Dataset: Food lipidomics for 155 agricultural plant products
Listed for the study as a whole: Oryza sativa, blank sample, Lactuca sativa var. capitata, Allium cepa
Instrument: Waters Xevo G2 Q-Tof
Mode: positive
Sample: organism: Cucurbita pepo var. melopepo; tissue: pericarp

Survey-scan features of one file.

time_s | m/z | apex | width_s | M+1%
405 | 883.702 | 3.2e2 | 3 | -
405 | 685.606 | 2.8e2 | 2 | -
405 | 1446.997 | 2.5e2 | 3 | -
406 | 671.648 | 8.2e2 | 2 | -
406 | 872.723 | 7.2e2 | 2 | -
406 | 741.698 | 4.5e2 | 2 | -
406 | 892.514 | 4.1e2 | 2 | -
406 | 898.649 | 3.9e2 | 2 | -
406 | 1460.937 | 3.5e2 | 2 | -
406 | 1444.952 | 3.1e2 | 3 | -
406 | 199.164 | 2.7e2 | 2 | -
406 | 188.959 | 1.1e3 | 7 | -
406 | 758.568 | 8.5e2 | 2 | -
406 | 1461.956 | 7.0e2 | 3 | -
406 | 392.292 | 4.2e2 | 3 | -
406 | 149.933 | 9.3e2 | 2 | -
406 | 149.023 | 8.3e2 | 13 | -
406 | 710.480 | 6.8e2 | 1 | -
406 | 1059.826 | 6.4e2 | 2 | -
406 | 703.606 | 5.6e2 | 2 | -
406 | 536.440 | 4.1e2 | 4 | -
406 | 597.489 | 3.0e2 | 2 | -
406 | 734.577 | 2.5e2 | 2 | -
406 | 338.340 | 4.3e2 | 2 | -
406 | 709.661 | 4.2e2 | 2 | -
406 | 703.635 | 4.1e2 | 2 | -
407 | 870.712 | 9.7e2 | 2 | -
407 | 580.466 | 6.2e2 | 5 | -
407 | 884.728 | 5.4e2 | 2 | -
407 | 752.616 | 4.4e2 | 2 | -
407 | 842.594 | 4.2e2 | 4 | -
407 | 887.733 | 3.2e2 | 4 | -
407 | 207.159 | 2.6e2 | 3 | -
407 | 1468.954 | 2.4e2 | 3 | -
407 | 671.577 | 9.5e2 | 3 | -
407 | 535.421 | 8.3e2 | 4 | -
407 | 672.613 | 2.9e2 | 1 | -
407 | 695.477 | 2.8e2 | 3 | -
407 | 862.715 | 1.3e3 | 4 | -
407 | 757.558 | 8.1e2 | 3 | -
